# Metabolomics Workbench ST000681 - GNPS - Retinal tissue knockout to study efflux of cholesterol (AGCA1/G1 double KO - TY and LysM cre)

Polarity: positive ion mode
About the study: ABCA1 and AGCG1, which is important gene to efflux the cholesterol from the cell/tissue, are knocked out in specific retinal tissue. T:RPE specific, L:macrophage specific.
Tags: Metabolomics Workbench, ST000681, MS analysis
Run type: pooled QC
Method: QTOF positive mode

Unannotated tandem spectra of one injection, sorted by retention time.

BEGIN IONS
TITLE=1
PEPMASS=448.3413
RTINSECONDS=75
85.029 3
144.100 3
149.023 35
167.034 4
279.159 2
279.183 4
301.140 43
314.147 2
337.216 7
391.191 5
391.238 3
391.279 5
431.174 7
448.339 100
END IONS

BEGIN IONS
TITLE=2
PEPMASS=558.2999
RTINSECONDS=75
104.109 3
184.072 3
385.273 32
467.274 13
491.369 3
494.325 35
499.221 13
504.297 6
504.320 3
505.331 4
508.282 10
523.350 43
526.292 100
558.296 82
END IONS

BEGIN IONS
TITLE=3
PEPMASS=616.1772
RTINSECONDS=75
385.274 19
467.278 10
476.307 3
494.324 30
499.223 19
504.304 3
504.321 4
508.286 7
523.347 43
526.295 55
526.345 31
557.150 3
558.292 100
616.175 81
END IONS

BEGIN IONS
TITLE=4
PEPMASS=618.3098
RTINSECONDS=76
104.106 3
385.271 8
473.199 4
494.323 10
499.218 10
502.263 8
523.349 13
526.293 18
526.351 9
557.167 7
558.290 51
616.175 56
616.451 3
618.305 100
END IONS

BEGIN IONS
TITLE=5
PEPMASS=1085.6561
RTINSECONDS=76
483.246 4
542.321 26
566.320 6
618.313 2
1061.655 92
1085.653 100
END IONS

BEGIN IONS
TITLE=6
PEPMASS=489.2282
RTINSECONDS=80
59.063 14
119.085 4
223.051 8
243.016 4
271.202 4
279.114 5
319.049 6
335.176 4
375.109 14
416.214 5
431.174 100
431.259 7
472.279 7
489.229 23
END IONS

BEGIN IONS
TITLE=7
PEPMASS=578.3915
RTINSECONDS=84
184.073 11
483.249 3
502.330 6
520.340 100
542.321 3
578.394 12
END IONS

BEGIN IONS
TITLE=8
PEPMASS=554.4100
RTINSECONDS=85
184.073 48
478.330 4
496.341 100
508.340 15
END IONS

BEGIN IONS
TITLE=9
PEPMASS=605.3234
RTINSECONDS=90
184.073 22
528.346 10
546.356 100
547.356 20
605.323 7
END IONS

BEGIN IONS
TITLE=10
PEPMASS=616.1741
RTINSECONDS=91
513.188 2
518.318 5
528.341 2
546.356 23
547.360 18
557.164 7
605.324 6
605.424 100
616.176 51
END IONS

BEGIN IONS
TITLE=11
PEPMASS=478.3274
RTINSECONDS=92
283.175 2
284.183 2
291.233 7
337.277 6
367.359 5
397.348 3
405.366 2
409.282 3
415.358 25
426.359 100
433.368 19
451.371 5
469.391 35
478.327 56
END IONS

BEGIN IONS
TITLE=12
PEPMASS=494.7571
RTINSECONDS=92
291.232 5
337.271 11
367.281 5
367.363 4
409.279 5
415.356 20
419.264 5
426.358 99
433.365 24
451.379 8
461.200 5
469.393 31
478.284 10
478.326 100
END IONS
